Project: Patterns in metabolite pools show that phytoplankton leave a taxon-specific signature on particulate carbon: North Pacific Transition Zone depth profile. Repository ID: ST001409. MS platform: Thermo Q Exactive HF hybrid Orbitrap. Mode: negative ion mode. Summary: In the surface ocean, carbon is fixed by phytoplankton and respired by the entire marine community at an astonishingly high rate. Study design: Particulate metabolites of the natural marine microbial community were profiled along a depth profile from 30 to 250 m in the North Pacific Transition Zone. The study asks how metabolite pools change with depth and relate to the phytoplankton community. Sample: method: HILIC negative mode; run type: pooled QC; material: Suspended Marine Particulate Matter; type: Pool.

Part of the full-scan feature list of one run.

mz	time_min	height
61.003	5.45	2.7e5
61.009	5.45	2.5e5
89.023	5.45	2.5e5
256.237	5.46	1.9e5
61.004	5.48	1.7e5
205.832	5.48	1.1e5
562.875	5.48	8.1e4
103.998	5.49	9.8e4
132.056	5.51	2.4e5
81.045	5.51	1.3e5
98.024	5.51	9.3e4
136.040	5.52	3.4e5
60.980	5.52	1.9e5
151.039	5.52	1.4e5
124.051	5.54	1.4e5
348.870	5.54	1.3e5
82.029	5.54	1.1e5
60.975	5.57	2.1e5
61.004	5.57	2.0e5
328.906	5.58	1.1e5
96.969	5.60	1.6e5
213.073	5.61	1.2e5
61.027	5.64	4.0e5
172.007	5.66	4.7e5
178.081	5.66	2.2e5
238.128	5.66	1.0e5
167.053	5.67	1.3e5
157.015	5.67	9.5e4
95.979	5.69	1.2e5
79.956	5.69	1.1e5
180.094	5.71	3.8e5
82.040	5.71	2.0e5
309.113	5.71	1.4e5
111.019	5.72	2.5e5
91.029	5.72	1.4e5
112.985	5.72	1.3e5
107.933	5.74	1.9e5
137.940	5.75	1.3e5
243.063	5.77	2.7e5
101.023	5.77	1.4e5
390.176	5.78	2.8e5
135.097	5.78	2.1e5
81.045	5.78	1.6e5
103.998	5.83	1.5e5
227.579	5.87	2.0e5
60.975	5.87	1.5e5
249.970	5.87	8.8e4
140.071	5.89	1.1e5
180.090	5.92	1.6e5
61.037	5.92	1.4e5
107.035	5.94	5.0e5
93.034	5.94	3.6e5
129.055	5.95	1.4e5
104.042	5.95	1.3e5
238.128	5.95	1.2e5
60.974	5.98	2.3e5
101.023	5.98	1.4e5
95.979	6.00	1.9e5
86.024	6.01	2.7e5
227.576	6.01	2.2e5
61.010	6.04	1.9e5
154.087	6.04	1.4e5
61.003	6.07	3.4e5
64.000	6.09	1.5e5
112.985	6.13	1.2e5
213.073	6.13	1.2e5
168.058	6.13	9.0e4
96.976	6.15	1.3e5
338.910	6.15	7.8e4
562.875	6.17	1.5e5
249.970	6.17	1.1e5
82.029	6.20	1.5e5
138.019	6.21	1.6e5
81.045	6.21	1.5e5
129.055	6.23	1.6e5
241.997	6.26	1.3e5
61.003	6.27	2.6e5
143.034	6.27	2.0e5
61.017	6.29	3.9e5
123.055	6.30	1.8e5
72.992	6.30	1.5e5
130.930	6.30	1.2e5
167.054	6.30	1.1e5
82.040	6.33	4.5e5
86.024	6.33	2.4e5
98.024	6.33	1.3e5
125.899	6.35	1.8e5
306.069	6.36	2.2e5
91.029	6.39	3.8e5
120.056	6.39	3.5e5
171.066	6.39	2.2e5
61.037	6.39	1.5e5
61.009	6.41	2.1e5
346.873	6.44	1.8e5
61.027	6.45	3.2e5
81.045	6.47	1.2e5
80.011	6.48	1.2e5
213.073	6.50	1.4e5
88.003	6.51	1.3e5
71.013	6.53	1.6e5
104.042	6.53	9.6e4
137.940	6.54	1.4e5
82.029	6.56	2.5e5
132.056	6.56	2.4e5
110.035	6.56	1.5e5
100.039	6.57	1.2e5
338.910	6.57	9.5e4
256.237	6.59	1.6e5
96.976	6.62	1.7e5
348.870	6.62	1.0e5
135.030	6.63	2.8e5
95.979	6.63	2.0e5
79.956	6.63	1.9e5
226.083	6.63	1.3e5
173.045	6.63	1.2e5
110.035	6.65	1.5e5
95.983	6.65	9.8e4
100.960	6.66	2.4e5
309.113	6.66	1.4e5
226.109	6.66	9.4e4
112.985	6.68	1.5e5
355.099	6.68	1.1e5
102.055	6.68	1.0e5
216.830	6.72	1.1e5
72.992	6.74	1.8e5
104.042	6.75	1.1e5
284.268	6.80	1.4e5
140.071	6.80	1.1e5
227.202	6.81	1.6e5
328.907	6.81	1.3e5
199.170	6.81	1.2e5
377.143	6.83	3.2e5
61.027	6.84	3.9e5
60.957	6.84	3.1e5
129.055	6.84	1.2e5
226.054	6.86	1.2e5
170.082	6.86	9.9e4
338.910	6.87	9.9e4
206.047	6.89	2.8e5
138.019	6.89	1.7e5
117.055	6.89	9.7e4
151.039	6.89	9.5e4
170.996	6.90	4.5e5
283.130	6.90	4.4e5
125.899	6.90	2.7e5
61.009	6.90	2.1e5
64.000	6.90	1.7e5
140.986	6.90	1.3e5
80.916	6.90	1.1e5
165.040	6.90	1.0e5
61.998	6.92	2.5e5
76.969	6.92	2.1e5
82.029	6.92	2.0e5
92.024	6.92	1.9e5
152.002	6.92	1.9e5
172.957	6.92	1.3e5
132.867	6.92	1.1e5
104.042	6.92	1.0e5
91.029	6.95	4.1e5
145.051	6.95	4.0e5
120.056	6.95	3.8e5
157.051	6.95	2.7e5
123.055	6.95	2.6e5
171.066	6.95	2.3e5
159.067	6.95	2.1e5
136.051	6.95	1.9e5
110.035	6.95	1.9e5
118.040	6.95	1.9e5
61.010	6.95	1.6e5
107.024	6.95	1.5e5
173.045	6.95	1.3e5
96.976	6.95	9.0e4
61.002	6.96	3.7e5
213.073	6.98	1.4e5
98.024	6.98	1.3e5
80.011	7.01	1.2e5
132.056	7.02	4.8e5
227.577	7.04	2.2e5
140.071	7.05	9.2e4
124.051	7.08	2.2e5
148.051	7.08	2.0e5
81.045	7.08	1.7e5
227.202	7.08	1.5e5
60.967	7.11	2.2e5
137.940	7.11	1.9e5
100.039	7.11	1.1e5
60.974	7.13	2.1e5
355.099	7.16	1.8e5
250.037	7.16	1.5e5
128.035	7.17	7.4e4
560.877	7.22	4.1e5
130.930	7.22	3.8e5
562.875	7.22	2.1e5
101.023	7.22	1.8e5
213.073	7.22	1.3e5
173.045	7.22	1.2e5
256.086	7.23	2.5e5
60.977	7.23	1.4e5
140.071	7.23	1.3e5
112.985	7.25	1.7e5
